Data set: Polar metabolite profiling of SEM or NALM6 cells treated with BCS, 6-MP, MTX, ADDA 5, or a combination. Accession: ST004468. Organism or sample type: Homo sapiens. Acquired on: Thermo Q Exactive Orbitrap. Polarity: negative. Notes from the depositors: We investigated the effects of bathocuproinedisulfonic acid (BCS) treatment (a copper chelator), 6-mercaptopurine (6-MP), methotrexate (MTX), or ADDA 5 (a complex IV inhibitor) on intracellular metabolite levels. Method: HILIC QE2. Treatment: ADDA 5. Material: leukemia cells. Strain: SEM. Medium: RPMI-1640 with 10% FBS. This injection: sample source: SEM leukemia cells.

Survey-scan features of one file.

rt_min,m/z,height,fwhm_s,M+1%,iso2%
18.75,184.969,1.0e6,33,-,-
18.75,480.853,9.5e5,25,-,-
18.75,203.987,9.4e5,35,-,-
18.75,171.961,8.7e5,30,-,-
18.75,228.920,7.6e5,29,-,-
18.75,190.956,7.0e5,33,-,-
18.75,686.280,6.8e5,16,77,-
18.75,838.060,6.7e5,14,-,-
18.75,296.919,6.2e5,27,-,-
18.75,983.676,6.1e5,22,-,-
18.75,228.923,5.8e5,20,-,-
18.75,614.803,5.7e5,24,-,-
18.75,400.840,5.3e5,25,-,-
18.75,91.639,5.0e5,23,-,-
18.75,334.875,4.6e5,25,-,-
18.75,164.979,4.6e5,36,-,-
18.75,402.884,4.5e5,21,-,-
18.75,895.372,4.1e5,25,-,-
18.75,211.954,3.8e5,23,-,-
18.75,878.212,3.4e5,9,57,-
18.75,400.846,3.1e5,25,-,-
18.75,449.861,3.1e5,22,-,-
18.75,692.785,2.7e5,18,-,-
18.75,498.819,2.3e5,19,-,-
18.75,228.838,2.3e5,6,-,-
18.75,873.714,2.1e5,10,-,-
18.75,91.638,2.1e5,28,-,-
18.75,146.988,2.0e5,12,-,-
18.75,694.761,1.9e5,7,-,-
18.75,213.079,1.8e5,6,-,-
18.75,620.814,1.7e5,21,-,-
18.75,347.864,1.6e5,12,-,-
18.75,76.200,1.6e5,12,-,-
18.75,82.087,1.4e5,7,-,-
18.75,83.726,1.4e5,29,-,-
18.75,100.219,1.3e5,29,-,-
18.75,227.948,1.3e5,4,-,-
18.77,269.958,1.4e6,32,6,-
18.77,288.887,3.4e5,30,-,-
18.77,484.850,2.3e5,23,-,-
18.77,440.829,1.7e5,26,-,-
18.77,628.830,1.7e5,16,-,-
18.77,527.830,1.5e5,17,-,-
18.77,555.826,1.3e5,25,-,-
18.78,80.012,1.8e6,39,-,-
18.78,877.711,1.4e6,23,-,-
18.78,343.897,8.2e5,26,-,-
18.78,256.927,8.0e5,29,-,-
18.78,270.929,7.1e5,26,-,-
18.78,732.093,5.8e5,22,-,-
18.78,739.261,5.3e5,25,86,-
18.78,825.230,4.9e5,19,-,-
18.78,683.443,4.8e5,14,-,-
18.78,220.919,4.4e5,22,-,-
18.78,458.827,4.3e5,26,-,-
18.78,580.313,4.0e5,22,68,-
18.78,845.729,3.9e5,12,-,-
18.78,588.836,3.6e5,19,-,-
18.78,696.773,3.1e5,14,-,-
18.78,383.889,2.7e5,20,-,-
18.78,103.414,2.4e5,17,-,-
18.78,293.920,2.0e5,8,-,-
18.78,408.883,1.9e5,3,-,-
18.78,140.935,1.8e5,10,-,-
18.78,387.878,1.4e5,22,-,-
18.79,310.935,2.1e6,25,-,-
18.79,416.899,1.5e6,22,-,-
18.79,613.802,1.3e6,22,-,-
18.79,482.871,1.0e6,23,-,-
18.79,522.863,4.1e5,19,-,-
18.79,315.402,2.5e5,19,-,-
18.79,394.852,2.3e5,27,-,-
18.79,400.649,1.4e5,12,-,-
18.80,376.907,1.9e6,23,9,-
18.80,277.925,1.6e6,26,-,-
18.80,336.900,1.5e6,26,3,-
18.80,82.975,1.3e6,30,-,-
18.80,526.828,1.2e6,19,-,-
18.80,864.722,1.2e6,23,-,-
18.80,950.691,6.9e5,28,-,-
18.80,362.891,5.2e5,26,-,-
18.80,124.973,3.8e5,38,-,-
18.80,244.963,3.3e5,26,-,-
18.80,163.995,3.0e5,32,-,-
18.80,246.942,2.9e5,17,-,-
18.80,82.973,2.7e5,28,-,-
18.80,79.865,2.5e5,6,-,-
18.80,315.902,2.3e5,10,-,-
18.80,124.003,2.3e5,13,-,-
18.80,165.974,2.2e5,17,-,-
18.80,150.964,1.9e5,30,-,-
18.80,369.386,1.9e5,14,-,-
18.80,73.978,1.6e5,13,-,-
18.80,349.390,1.5e5,14,-,-
18.80,694.802,1.4e5,4,-,-
18.80,400.661,1.3e5,19,-,-
18.80,646.790,1.3e5,4,-,-
18.80,264.899,1.3e5,7,-,-
18.82,547.828,7.3e5,24,-,-
18.82,666.282,6.5e5,21,57,-
18.82,294.921,4.6e5,26,-,-
18.82,844.726,2.0e6,22,-,-
18.82,402.872,1.4e6,27,-,-
18.82,368.884,1.2e6,22,-,-
18.82,269.928,1.0e6,29,-,-
18.82,237.932,6.7e5,29,-,-
18.82,633.296,6.4e5,22,15,-
18.82,613.300,6.4e5,19,-,-
18.82,754.086,5.9e5,17,-,-
18.82,185.977,4.4e5,33,-,-
18.82,932.698,4.3e5,20,-,-
18.82,162.970,3.4e5,26,-,-
18.82,122.964,3.3e5,9,-,-
18.82,295.038,1.9e5,19,-,-
18.82,648.119,1.9e5,17,-,-
18.82,99.006,1.8e5,25,-,-
18.82,167.962,1.7e5,35,-,-
18.82,189.009,1.6e5,23,-,-
18.82,971.693,1.4e5,10,-,-
18.82,367.906,1.4e5,7,-,-
18.82,253.927,1.3e5,14,-,-
18.85,96.988,2.1e6,38,-,-
18.85,206.951,2.0e6,36,-,-
18.85,163.965,1.5e6,33,-,-
18.85,164.965,1.3e6,33,-,-
18.85,144.977,1.0e6,30,-,-
18.85,162.967,8.1e5,32,-,-
18.85,228.941,6.4e5,19,-,-
18.85,334.913,3.8e5,23,-,-
18.85,228.947,3.2e5,7,-,-
18.85,375.923,2.4e5,27,-,-
18.85,683.777,1.8e5,13,-,-
18.85,228.951,1.7e5,4,-,-
18.85,860.384,1.7e5,9,-,-
18.85,574.820,1.3e5,13,-,-
18.85,354.893,1.2e5,4,-,-
18.87,460.823,1.5e5,25,-,-
18.87,440.886,1.3e5,10,-,-
18.87,348.388,2.1e6,25,-,-
18.87,772.248,5.0e5,19,-,-
18.87,760.760,1.7e5,9,-,-
18.87,984.177,1.6e5,7,-,-
18.87,228.837,1.4e5,3,-,-
18.90,162.955,6.1e5,15,-,-
18.90,860.051,5.2e5,13,-,-
18.90,931.194,2.9e5,9,-,-
18.90,951.192,2.9e5,6,-,-
18.90,188.931,2.8e5,9,-,-
18.90,228.917,2.6e5,3,-,-
18.90,898.208,2.4e5,7,-,-
18.92,272.921,5.0e5,18,-,-
18.92,156.956,2.2e5,26,-,-
18.92,944.025,2.0e5,16,-,-
18.92,199.171,1.9e5,9,-,-
18.92,684.110,1.7e5,3,-,-
18.92,156.014,1.4e5,7,-,-
18.94,162.907,3.7e5,26,-,-
18.94,228.841,3.0e5,10,-,-
18.94,122.974,2.8e5,18,-,-
18.94,334.734,1.6e5,7,-,-
18.94,400.656,1.5e5,7,-,-
18.94,222.916,1.5e5,10,-,-
18.94,294.772,1.3e5,25,-,-
18.97,873.382,4.0e5,23,-,-
18.97,228.917,2.3e5,3,-,-
18.97,127.005,1.5e5,19,-,-
18.99,895.372,2.8e5,18,-,-
18.99,228.838,1.7e5,4,-,-
18.99,246.930,1.4e5,5,-,-
18.99,123.005,1.3e5,13,-,-
19.02,162.971,2.6e5,12,-,-
19.09,122.965,1.6e5,12,-,-
19.21,799.729,2.2e5,7,24,-
19.21,693.765,2.1e5,7,-,-
19.21,832.714,1.7e5,7,-,-
19.21,852.714,1.5e5,9,-,-
19.21,905.694,1.5e5,9,35,-
19.24,640.781,2.6e5,6,24,3
19.24,726.750,2.4e5,9,-,-
19.24,779.733,2.3e5,7,18,-
19.24,673.769,2.3e5,7,20,-
19.24,746.746,2.1e5,7,26,-
19.24,99.009,1.7e5,26,-,-
19.26,620.786,2.0e5,9,-,-
19.26,567.802,1.4e5,7,18,-
19.26,408.855,4.3e5,9,11,-
19.26,840.704,3.9e5,8,20,-
19.26,355.873,3.8e5,9,9,-
19.26,628.772,3.8e5,8,14,10
19.26,375.869,3.1e5,9,10,-
19.26,734.737,2.8e5,8,22,-
19.26,946.669,2.3e5,8,-,-
19.26,648.768,1.5e5,6,24,-
19.26,754.734,1.4e5,6,-,-
19.28,522.806,4.2e5,10,-,-
19.28,562.800,2.5e5,8,10,-
19.28,681.756,1.4e5,6,21,-
19.28,595.785,1.4e5,6,21,-
19.29,310.878,1.7e6,12,4,-
19.29,416.842,1.2e6,9,7,6
